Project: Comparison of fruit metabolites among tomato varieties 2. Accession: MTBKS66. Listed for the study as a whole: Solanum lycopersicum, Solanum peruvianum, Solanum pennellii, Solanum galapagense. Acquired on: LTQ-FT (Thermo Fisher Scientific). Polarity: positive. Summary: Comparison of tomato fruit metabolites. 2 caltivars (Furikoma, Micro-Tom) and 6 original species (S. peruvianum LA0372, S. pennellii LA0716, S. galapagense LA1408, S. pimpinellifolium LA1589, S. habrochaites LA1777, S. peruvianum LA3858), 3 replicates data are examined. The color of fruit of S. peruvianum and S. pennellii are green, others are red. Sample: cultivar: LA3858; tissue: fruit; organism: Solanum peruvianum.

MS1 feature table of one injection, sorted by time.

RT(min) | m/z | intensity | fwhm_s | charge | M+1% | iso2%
26.38 | 382.029 | 1.4e4 | 50 | - | - | -
26.38 | 1034.552 | 9.0e3 | 34 | - | - | -
26.41 | 1120.726 | 9.2e3 | 18 | - | - | -
26.41 | 199.029 | 7.5e3 | 32 | - | - | -
26.44 | 266.232 | 3.5e4 | 58 | - | - | -
26.44 | 541.264 | 1.5e4 | 8 | - | - | -
26.47 | 380.041 | 6.4e3 | 98 | - | - | -
26.50 | 600.294 | 4.0e4 | 8 | - | - | -
26.50 | 613.194 | 1.5e4 | 11 | - | - | -
26.53 | 309.998 | 1.3e4 | 87 | - | - | -
26.53 | 1118.684 | 6.6e3 | 17 | - | - | -
26.53 | 143.101 | 4.8e3 | 19 | - | - | -
26.66 | 142.098 | 5.2e4 | 10 | - | - | -
26.66 | 1101.661 | 6.7e3 | 12 | - | - | -
26.69 | 625.253 | 1.8e4 | 8 | - | - | -
26.69 | 143.118 | 1.1e4 | 12 | - | - | -
26.69 | 810.937 | 6.3e3 | 12 | - | - | -
26.72 | 266.232 | 3.3e4 | 12 | 1 | 17 | -
26.72 | 198.185 | 1.3e4 | 18 | - | - | -
26.72 | 309.089 | 1.0e4 | 14 | - | - | -
26.72 | 276.126 | 9.9e3 | 21 | - | - | -
26.72 | 378.045 | 6.6e3 | 29 | - | - | -
26.75 | 142.097 | 6.3e4 | 21 | - | - | -
26.75 | 235.182 | 2.5e4 | 8 | - | - | -
26.75 | 369.185 | 1.3e4 | 16 | - | - | -
26.79 | 469.353 | 3.5e4 | 107 | 1 | 29 | -
26.82 | 541.613 | 7.4e3 | 14 | - | - | -
26.85 | 643.265 | 1.8e4 | 16 | - | - | -
26.85 | 811.383 | 6.0e3 | 14 | - | - | -
26.89 | 841.327 | 1.7e4 | 8 | - | - | -
26.95 | 541.616 | 7.1e3 | 14 | - | - | -
26.98 | 541.281 | 2.6e4 | 75 | - | - | -
26.98 | 625.254 | 1.4e4 | 12 | - | - | -
27.08 | 142.097 | 5.1e4 | 10 | - | - | -
27.08 | 812.417 | 9.9e3 | 104 | - | - | -
27.08 | 609.298 | 8.4e3 | 31 | - | - | -
27.11 | 810.377 | 1.4e4 | 90 | - | - | -
27.11 | 143.118 | 1.3e4 | 54 | - | - | -
27.11 | 324.207 | 9.2e3 | 19 | - | - | -
27.15 | 142.098 | 5.5e4 | 8 | - | - | -
27.15 | 266.232 | 3.6e4 | 16 | - | - | -
27.18 | 641.248 | 5.8e4 | 10 | 1 | 30 | -
27.18 | 379.039 | 5.0e4 | 14 | - | - | -
27.18 | 391.284 | 9.0e3 | 66 | - | - | -
27.21 | 195.088 | 1.2e4 | 16 | - | - | -
27.24 | 545.943 | 1.3e4 | 16 | - | - | -
27.27 | 378.045 | 5.8e3 | 31 | - | - | -
27.27 | 236.178 | 5.3e3 | 18 | - | - | -
27.27 | 271.188 | 4.2e3 | 10 | - | - | -
27.31 | 1103.700 | 1.3e4 | 28 | - | - | -
27.34 | 269.812 | 9.5e3 | 15 | - | - | -
27.38 | 207.159 | 1.1e4 | 101 | - | - | -
27.41 | 309.997 | 1.5e4 | 64 | - | - | -
27.48 | 610.294 | 8.7e3 | 127 | - | - | -
27.48 | 236.114 | 7.2e3 | 21 | - | - | -
27.48 | 378.042 | 7.1e3 | 48 | - | - | -
27.55 | 266.232 | 3.3e4 | 19 | - | - | -
27.62 | 142.097 | 6.1e4 | 62 | - | - | -
27.62 | 198.185 | 1.5e4 | 46 | - | - | -
27.62 | 235.195 | 3.3e3 | 14 | - | - | -
27.69 | 308.000 | 1.5e4 | 130 | - | - | -
27.72 | 381.035 | 1.9e4 | 35 | - | - | -
27.89 | 266.232 | 3.0e4 | 27 | - | - | -
27.89 | 224.185 | 1.5e4 | 15 | - | - | -
27.93 | 235.211 | 4.5e3 | 11 | - | - | -
27.96 | 380.041 | 6.0e3 | 42 | - | - | -
28.03 | 224.186 | 1.6e4 | 111 | - | - | -
28.03 | 236.114 | 8.5e3 | 38 | - | - | -
28.07 | 236.184 | 5.3e4 | 10 | - | - | -
28.07 | 249.206 | 2.9e4 | 25 | - | - | -
28.07 | 293.175 | 1.0e4 | 13 | - | - | -
28.07 | 236.182 | 7.6e3 | 33 | - | - | -
28.10 | 199.029 | 9.8e3 | 31 | - | - | -
28.10 | 236.177 | 3.8e3 | 12 | - | - | -
28.14 | 284.128 | 1.8e4 | 11 | - | - | -
28.17 | 142.097 | 5.5e4 | 23 | - | - | -
28.21 | 359.750 | 1.2e4 | 58 | - | - | -
28.21 | 269.812 | 9.6e3 | 47 | - | - | -
28.21 | 1101.659 | 8.8e3 | 60 | - | - | -
28.24 | 391.284 | 6.0e3 | 21 | - | - | -
28.28 | 266.232 | 2.9e4 | 8 | - | - | -
28.28 | 1034.552 | 1.2e4 | 19 | - | - | -
28.31 | 309.997 | 1.3e4 | 21 | - | - | -
28.35 | 690.362 | 2.4e4 | 10 | - | - | -
28.35 | 195.088 | 9.4e3 | 121 | - | - | -
28.38 | 545.943 | 1.4e4 | 23 | - | - | -
28.38 | 541.615 | 1.1e4 | 18 | - | - | -
28.42 | 416.352 | 5.8e4 | 8 | - | - | -
28.42 | 198.185 | 1.3e4 | 81 | - | - | -
28.42 | 539.603 | 9.0e3 | 14 | - | - | -
28.45 | 249.206 | 2.8e4 | 29 | - | - | -
28.52 | 378.045 | 5.5e3 | 25 | - | - | -
28.52 | 236.186 | 5.2e3 | 21 | - | - | -
28.52 | 379.042 | 4.4e3 | 19 | - | - | -
28.55 | 239.212 | 1.3e4 | 80 | - | - | -
28.55 | 610.294 | 8.7e3 | 72 | - | - | -
28.55 | 324.207 | 8.5e3 | 18 | - | - | -
28.59 | 142.097 | 5.7e4 | 51 | - | - | -
28.59 | 359.748 | 1.0e4 | 59 | - | - | -
28.59 | 271.188 | 9.9e3 | 25 | - | - | -
28.59 | 235.176 | 8.1e3 | 21 | - | - | -
28.59 | 541.611 | 7.7e3 | 29 | - | - | -
28.59 | 811.434 | 4.1e3 | 14 | - | - | -
28.62 | 359.752 | 9.0e3 | 14 | - | - | -
28.65 | 249.206 | 2.8e4 | 8 | - | - | -
28.65 | 1118.685 | 8.7e3 | 41 | - | - | -
28.72 | 812.419 | 8.4e3 | 45 | - | - | -
28.76 | 379.038 | 6.7e4 | 107 | - | - | -
28.76 | 313.237 | 2.2e4 | 17 | - | - | -
28.76 | 295.226 | 1.0e4 | 14 | - | - | -
28.76 | 610.211 | 1.0e4 | 56 | - | - | -
28.76 | 377.045 | 7.2e3 | 17 | - | - | -
28.76 | 267.236 | 5.3e3 | 21 | - | - | -
28.79 | 249.206 | 2.9e4 | 33 | - | - | -
28.79 | 269.812 | 9.9e3 | 65 | - | - | -
28.79 | 143.118 | 9.9e3 | 89 | - | - | -
28.86 | 609.290 | 2.5e4 | 41 | - | - | -
28.89 | 1123.639 | 4.9e3 | 29 | - | - | -
28.93 | 266.232 | 3.0e4 | 21 | - | - | -
28.93 | 381.035 | 2.2e4 | 105 | - | - | -
28.93 | 810.376 | 1.4e4 | 120 | - | - | -
28.93 | 625.253 | 1.3e4 | 10 | - | - | -
28.93 | 551.351 | 8.9e3 | 37 | - | - | -
29.00 | 269.808 | 8.4e3 | 39 | - | - | -
29.00 | 609.240 | 5.8e3 | 22 | - | - | -
29.03 | 143.060 | 6.9e3 | 21 | - | - | -
29.14 | 311.995 | 6.9e3 | 16 | - | - | -
29.17 | 551.853 | 6.8e3 | 16 | - | - | -
29.17 | 377.046 | 5.5e3 | 56 | - | - | -
29.23 | 309.997 | 1.3e4 | 35 | - | - | -
29.23 | 541.615 | 8.6e3 | 75 | - | - | -
29.23 | 324.207 | 8.0e3 | 12 | - | - | -
29.23 | 359.741 | 7.6e3 | 18 | - | - | -
29.27 | 545.943 | 9.9e3 | 40 | - | - | -
29.27 | 625.275 | 4.4e3 | 18 | - | - | -
29.30 | 236.184 | 5.3e4 | 18 | - | - | -
29.30 | 249.206 | 2.8e4 | 10 | - | - | -
29.34 | 359.752 | 8.3e3 | 10 | - | - | -
29.37 | 1034.551 | 9.4e3 | 67 | - | - | -
29.44 | 1086.609 | 1.3e4 | 24 | - | - | -
29.47 | 249.206 | 2.9e4 | 42 | - | - | -
29.50 | 142.097 | 5.0e4 | 27 | - | - | -
29.50 | 199.029 | 6.1e3 | 20 | - | - | -
29.54 | 541.281 | 2.5e4 | 92 | - | - | -
29.54 | 309.998 | 1.6e4 | 32 | - | - | -
29.54 | 539.613 | 1.1e4 | 29 | - | - | -
29.54 | 1086.356 | 1.0e4 | 8 | - | - | -
29.57 | 1025.087 | 8.9e3 | 14 | - | - | -
29.57 | 1101.660 | 8.3e3 | 46 | - | - | -
29.61 | 391.284 | 8.8e3 | 71 | - | - | -
29.61 | 269.808 | 8.6e3 | 18 | - | - | -
29.61 | 207.159 | 8.5e3 | 84 | - | - | -
29.64 | 271.188 | 6.5e3 | 27 | - | - | -
29.64 | 143.101 | 4.2e3 | 12 | - | - | -
29.71 | 236.184 | 5.1e4 | 6 | - | - | -
29.71 | 539.623 | 1.0e4 | 38 | - | - | -
29.71 | 540.930 | 4.7e3 | 12 | - | - | -
29.71 | 379.043 | 4.5e3 | 26 | - | - | -
29.74 | 382.029 | 1.7e4 | 28 | - | - | -
29.74 | 546.278 | 9.2e3 | 36 | - | - | -
29.78 | 266.232 | 3.3e4 | 44 | - | - | -
29.78 | 469.353 | 3.2e4 | 148 | 1 | 31 | -
29.78 | 611.276 | 6.7e3 | 14 | - | - | -
29.78 | 609.240 | 4.3e3 | 10 | - | - | -
29.81 | 236.184 | 5.6e4 | 39 | - | - | -
29.88 | 812.417 | 9.7e3 | 36 | - | - | -
29.91 | 625.254 | 7.6e4 | 8 | 1 | 33 | -
29.91 | 759.556 | 7.4e3 | 18 | - | - | -
29.91 | 541.610 | 5.9e3 | 16 | - | - | -
29.94 | 540.604 | 1.0e4 | 22 | - | - | -
29.94 | 143.118 | 9.9e3 | 20 | - | - | -
30.01 | 379.038 | 6.7e4 | 118 | 1 | 12 | -
30.01 | 1123.641 | 5.8e3 | 40 | - | - | -
30.04 | 143.060 | 6.7e3 | 27 | - | - | -
30.04 | 625.275 | 5.6e3 | 16 | - | - | -
30.08 | 810.933 | 9.0e3 | 18 | - | - | -
30.11 | 269.812 | 9.5e3 | 18 | - | - | -
30.14 | 359.747 | 9.4e3 | 16 | - | - | -
30.14 | 359.751 | 8.9e3 | 32 | - | - | -
30.18 | 308.000 | 1.8e4 | 144 | - | - | -
30.18 | 224.186 | 1.2e4 | 38 | - | - | -
30.18 | 215.849 | 7.9e3 | 16 | - | - | -
30.18 | 612.207 | 5.7e3 | 10 | - | - | -
30.24 | 235.179 | 3.3e4 | 52 | - | - | -
30.24 | 198.185 | 1.3e4 | 25 | - | - | -
30.24 | 758.537 | 9.5e3 | 36 | - | - | -
30.24 | 1101.662 | 8.5e3 | 34 | - | - | -
30.24 | 1118.686 | 7.2e3 | 48 | - | - | -
30.27 | 142.097 | 4.9e4 | 42 | - | - | -
30.27 | 609.290 | 2.7e4 | 88 | - | - | -
30.31 | 289.237 | 1.3e4 | 14 | - | - | -
30.31 | 1125.682 | 9.9e3 | 59 | - | - | -
30.31 | 1034.553 | 7.4e3 | 34 | - | - | -
30.33 | 294.264 | 8.8e3 | 54 | - | - | -
30.33 | 541.274 | 7.9e3 | 30 | - | - | -
30.33 | 811.383 | 6.7e3 | 53 | - | - | -
30.36 | 758.584 | 8.9e3 | 69 | - | - | -
30.36 | 195.088 | 8.1e3 | 58 | - | - | -
30.39 | 376.041 | 3.0e4 | 88 | - | - | -
30.42 | 674.368 | 1.9e4 | 11 | - | - | -
30.45 | 311.221 | 1.8e4 | 8 | - | - | -
30.45 | 610.211 | 9.1e3 | 45 | - | - | -
30.45 | 759.557 | 5.6e3 | 22 | - | - | -
30.48 | 239.212 | 1.4e4 | 30 | - | - | -
30.48 | 470.357 | 1.2e4 | 40 | - | - | -
30.48 | 810.933 | 9.3e3 | 10 | - | - | -
30.51 | 142.097 | 5.0e4 | 15 | - | - | -
30.51 | 381.035 | 1.9e4 | 21 | - | - | -
30.51 | 324.207 | 7.5e3 | 40 | - | - | -
30.54 | 266.232 | 3.1e4 | 47 | - | - | -
30.54 | 198.185 | 1.1e4 | 42 | - | - | -
30.54 | 609.308 | 4.8e3 | 41 | - | - | -
30.61 | 1119.688 | 5.5e3 | 16 | - | - | -
30.64 | 236.184 | 5.8e4 | 19 | - | - | -
30.64 | 249.206 | 2.8e4 | 27 | - | - | -
30.64 | 269.813 | 1.0e4 | 33 | - | - | -
30.71 | 380.042 | 6.9e3 | 55 | - | - | -
30.71 | 1102.665 | 4.1e3 | 10 | - | - | -
30.74 | 230.248 | 1.9e4 | 6 | - | - | -
30.74 | 224.186 | 1.3e4 | 62 | - | - | -
30.74 | 612.207 | 5.6e3 | 12 | - | - | -
30.77 | 541.281 | 2.4e4 | 65 | - | - | -
30.77 | 812.417 | 6.9e3 | 27 | - | - | -
30.80 | 142.097 | 4.8e4 | 15 | 1 | 13 | -
30.83 | 343.295 | 3.2e4 | 11 | - | - | -
30.83 | 237.187 | 9.3e3 | 10 | - | - | -
30.87 | 540.604 | 1.3e4 | 30 | 3 | 72 | -
30.87 | 811.435 | 6.6e3 | 34 | - | - | -
30.90 | 378.045 | 4.6e3 | 18 | - | - | -
30.93 | 469.353 | 3.6e4 | 162 | - | - | -
30.93 | 1125.683 | 8.5e3 | 32 | - | - | -
30.96 | 380.036 | 8.8e3 | 43 | - | - | -
30.96 | 608.267 | 5.4e3 | 30 | - | - | -
31.00 | 539.624 | 1.4e4 | 12 | - | - | -
31.00 | 359.749 | 1.4e4 | 14 | - | - | -
31.03 | 236.179 | 5.7e3 | 8 | - | - | -
31.03 | 377.035 | 5.4e3 | 16 | - | - | -
31.07 | 541.281 | 2.9e4 | 26 | - | - | -
31.07 | 541.615 | 1.3e4 | 32 | - | - | -
31.07 | 546.278 | 7.6e3 | 26 | - | - | -
31.10 | 551.351 | 9.0e3 | 18 | - | - | -
31.10 | 758.533 | 5.9e3 | 22 | - | - | -
31.10 | 380.042 | 5.6e3 | 60 | - | - | -
31.10 | 540.622 | 4.3e3 | 20 | - | - | -
31.13 | 249.206 | 2.9e4 | 12 | - | - | -
31.13 | 329.232 | 2.1e4 | 8 | - | - | -
31.20 | 235.182 | 3.0e4 | 16 | - | - | -
31.23 | 271.188 | 5.9e3 | 8 | - | - | -
31.27 | 142.097 | 5.0e4 | 44 | - | - | -
31.27 | 195.088 | 6.1e3 | 28 | - | - | -
31.33 | 207.159 | 9.9e3 | 55 | - | - | -
31.37 | 239.212 | 1.3e4 | 27 | - | - | -
31.37 | 391.284 | 5.0e3 | 9 | - | - | -
31.40 | 376.041 | 2.8e4 | 20 | - | - | -
31.42 | 266.232 | 3.2e4 | 24 | - | - | -
31.42 | 810.376 | 1.4e4 | 132 | 1 | 48 | -
31.45 | 379.033 | 9.1e3 | 26 | - | - | -
31.45 | 609.313 | 8.5e3 | 16 | - | - | -
31.48 | 236.184 | 6.2e4 | 44 | - | - | -
31.48 | 318.305 | 1.8e4 | 7 | - | - | -
31.48 | 308.000 | 1.5e4 | 26 | - | - | -
31.48 | 545.943 | 9.6e3 | 46 | - | - | -
31.48 | 1119.689 | 6.7e3 | 16 | - | - | -
31.54 | 377.042 | 6.0e4 | 9 | - | - | -
31.57 | 541.281 | 2.1e4 | 26 | 3 | 58 | -
31.57 | 810.432 | 1.2e4 | 42 | - | - | -
31.63 | 142.098 | 3.7e4 | 9 | - | - | -
31.66 | 143.118 | 9.5e3 | 30 | - | - | -
31.70 | 381.035 | 2.1e4 | 39 | - | - | -
31.70 | 378.045 | 8.2e3 | 50 | - | - | -
31.73 | 1123.640 | 6.6e3 | 90 | 1 | 91 | -
31.77 | 294.264 | 8.3e3 | 36 | - | - | -
31.77 | 546.279 | 6.7e3 | 16 | - | - | -
31.80 | 239.212 | 1.3e4 | 65 | - | - | -
31.80 | 610.294 | 1.1e4 | 130 | - | - | -
31.84 | 377.041 | 7.1e4 | 395 | - | - | -
31.87 | 469.347 | 7.8e3 | 22 | - | - | -
31.87 | 811.437 | 6.3e3 | 10 | - | - | -
31.87 | 377.033 | 5.8e3 | 12 | - | - | -
31.90 | 142.098 | 3.7e4 | 12 | - | - | -
31.94 | 376.041 | 2.9e4 | 36 | - | - | -
31.94 | 541.281 | 2.4e4 | 38 | - | - | -
31.94 | 540.604 | 1.2e4 | 38 | - | - | -
31.94 | 810.877 | 1.2e4 | 46 | - | - | -
31.97 | 249.206 | 2.8e4 | 24 | - | - | -
31.97 | 818.411 | 1.5e4 | 93 | - | - | -
31.97 | 224.186 | 1.2e4 | 12 | - | - | -
32.07 | 1034.552 | 6.5e3 | 28 | - | - | -
32.07 | 810.445 | 4.6e3 | 22 | - | - | -
32.10 | 142.098 | 4.1e4 | 10 | - | - | -
32.10 | 143.060 | 6.2e3 | 22 | - | - | -
32.13 | 382.029 | 1.5e4 | 30 | - | - | -
32.13 | 224.185 | 1.2e4 | 16 | - | - | -
32.20 | 142.097 | 4.8e4 | 26 | - | - | -
32.27 | 551.351 | 1.0e4 | 22 | - | - | -
32.27 | 324.207 | 6.6e3 | 48 | - | - | -
32.30 | 249.206 | 2.7e4 | 8 | - | - | -
32.30 | 308.000 | 1.4e4 | 30 | - | - | -
32.30 | 1101.659 | 8.6e3 | 20 | - | - | -
32.34 | 715.554 | 9.4e3 | 100 | - | - | -
32.37 | 377.045 | 7.0e3 | 30 | - | - | -
32.37 | 236.177 | 3.6e3 | 16 | - | - | -
32.40 | 142.097 | 3.8e4 | 8 | - | - | -
32.40 | 782.569 | 8.5e3 | 20 | - | - | -
32.44 | 759.589 | 6.6e3 | 29 | - | - | -
32.47 | 142.098 | 4.4e4 | 20 | - | - | -
32.47 | 1120.728 | 1.3e4 | 28 | - | - | -
32.47 | 198.185 | 1.2e4 | 14 | - | - | -
32.50 | 541.281 | 3.5e4 | 84 | - | - | -
32.50 | 758.553 | 1.9e4 | 100 | - | - | -
32.54 | 249.206 | 2.9e4 | 14 | - | - | -
32.60 | 142.097 | 4.1e4 | 8 | - | - | -
32.60 | 1118.684 | 7.3e3 | 90 | - | - | -
32.63 | 714.551 | 2.0e4 | 229 | - | - | -
32.63 | 224.185 | 1.4e4 | 20 | - | - | -
32.67 | 142.098 | 3.8e4 | 10 | - | - | -
32.67 | 381.035 | 2.2e4 | 38 | - | - | -
32.67 | 309.998 | 1.7e4 | 72 | - | - | -
32.67 | 378.045 | 7.4e3 | 32 | - | - | -
32.70 | 224.186 | 1.4e4 | 39 | - | - | -
32.70 | 143.118 | 8.6e3 | 13 | - | - | -
32.70 | 271.188 | 6.9e3 | 22 | - | - | -
32.73 | 376.042 | 2.9e4 | 37 | - | - | -
32.80 | 391.284 | 6.2e3 | 12 | - | - | -
32.83 | 228.196 | 5.7e4 | 9 | - | - | -
32.83 | 811.381 | 8.9e3 | 25 | - | - | -
32.86 | 382.029 | 1.7e4 | 70 | - | - | -
32.86 | 1495.785 | 1.2e4 | 41 | - | - | -
32.86 | 294.264 | 5.7e3 | 22 | - | - | -
32.86 | 235.218 | 4.6e3 | 18 | - | - | -
32.86 | 379.043 | 4.5e3 | 42 | - | - | -
32.88 | 249.206 | 2.9e4 | 38 | - | - | -
32.95 | 812.418 | 1.0e4 | 58 | - | - | -
32.95 | 756.528 | 7.0e3 | 23 | - | - | -
32.95 | 377.046 | 5.9e3 | 11 | - | - | -
32.97 | 333.319 | 1.3e4 | 7 | - | - | -
32.97 | 239.212 | 1.2e4 | 42 | - | - | -
33.00 | 378.039 | 2.9e4 | 512 | - | - | -
33.03 | 377.041 | 7.2e4 | 64 | - | - | -
33.03 | 381.035 | 2.1e4 | 40 | - | - | -
33.03 | 541.615 | 1.2e4 | 70 | - | - | -
33.03 | 228.193 | 6.8e3 | 18 | - | - | -
33.06 | 1119.724 | 2.3e4 | 500 | - | - | -
33.06 | 324.207 | 7.1e3 | 23 | - | - | -
33.09 | 142.097 | 4.1e4 | 38 | - | - | -
33.15 | 545.943 | 8.2e3 | 9 | - | - | -
33.15 | 1102.665 | 6.0e3 | 19 | - | - | -
33.15 | 811.378 | 5.0e3 | 20 | - | - | -
33.21 | 612.207 | 5.5e3 | 18 | - | - | -
33.24 | 266.233 | 3.6e4 | 34 | - | - | -
33.24 | 308.001 | 1.5e4 | 35 | - | - | -
33.24 | 1124.644 | 5.9e3 | 33 | - | - | -
33.30 | 377.041 | 6.8e4 | 10 | - | - | -
33.30 | 376.042 | 2.9e4 | 33 | - | - | -
33.34 | 540.612 | 9.3e4 | 536 | - | - | -
33.34 | 609.270 | 7.3e4 | 19 | - | - | -
33.34 | 810.878 | 1.1e4 | 27 | - | - | -
33.34 | 198.185 | 9.7e3 | 27 | - | - | -
33.34 | 469.347 | 6.4e3 | 26 | - | - | -
33.37 | 758.553 | 2.3e4 | 50 | - | - | -
33.40 | 415.198 | 9.4e3 | 22 | - | - | -
33.40 | 811.436 | 5.6e3 | 39 | - | - | -
33.40 | 377.046 | 5.1e3 | 27 | - | - | -
33.43 | 469.353 | 3.6e4 | 123 | 1 | 33 | -
33.43 | 379.032 | 7.7e3 | 33 | - | - | -
33.46 | 379.038 | 7.0e4 | 98 | - | - | -
33.46 | 381.035 | 2.1e4 | 50 | - | - | -
33.50 | 1118.685 | 8.6e3 | 46 | - | - | -
33.53 | 207.159 | 9.1e3 | 45 | - | - | -
33.53 | 378.045 | 6.3e3 | 18 | - | - | -
33.56 | 239.212 | 9.4e3 | 33 | - | - | -
33.60 | 142.097 | 4.7e4 | 36 | - | - | -
33.60 | 1118.721 | 3.4e4 | 618 | - | - | -
33.60 | 143.118 | 1.2e4 | 56 | - | - | -
33.60 | 271.188 | 9.8e3 | 20 | - | - | -
33.63 | 249.206 | 6.6e4 | 22 | - | - | -
33.63 | 380.041 | 6.7e3 | 44 | - | - | -
33.63 | 551.853 | 5.5e3 | 20 | - | - | -
33.69 | 382.029 | 1.5e4 | 25 | - | - | -
33.69 | 759.557 | 1.3e4 | 15 | - | - | -
33.72 | 541.281 | 2.5e4 | 10 | - | - | -
33.72 | 783.572 | 5.3e3 | 12 | - | - | -
33.76 | 541.614 | 9.2e3 | 26 | - | - | -
33.76 | 469.346 | 8.3e3 | 24 | - | - | -
33.79 | 611.286 | 3.0e4 | 632 | - | - | -
33.79 | 376.045 | 1.2e4 | 15 | - | - | -
33.82 | 758.584 | 1.3e4 | 116 | - | - | -
33.82 | 142.096 | 4.4e3 | 17 | - | - | -
33.86 | 376.042 | 2.7e4 | 44 | - | - | -
33.86 | 143.118 | 1.2e4 | 31 | - | - | -
33.86 | 198.185 | 1.2e4 | 38 | - | - | -
33.89 | 540.604 | 1.5e4 | 39 | - | - | -
33.89 | 546.278 | 9.0e3 | 25 | - | - | -
33.98 | 294.263 | 3.7e4 | 12 | - | - | -
34.01 | 1125.683 | 1.2e4 | 53 | - | - | -
34.04 | 236.184 | 5.5e4 | 17 | - | - | -
34.04 | 249.204 | 2.5e4 | 10 | - | - | -
34.07 | 404.207 | 8.0e4 | 10 | - | - | -
34.07 | 294.264 | 6.4e4 | 7 | 1 | 13 | -
34.07 | 280.248 | 4.3e4 | 10 | - | - | -
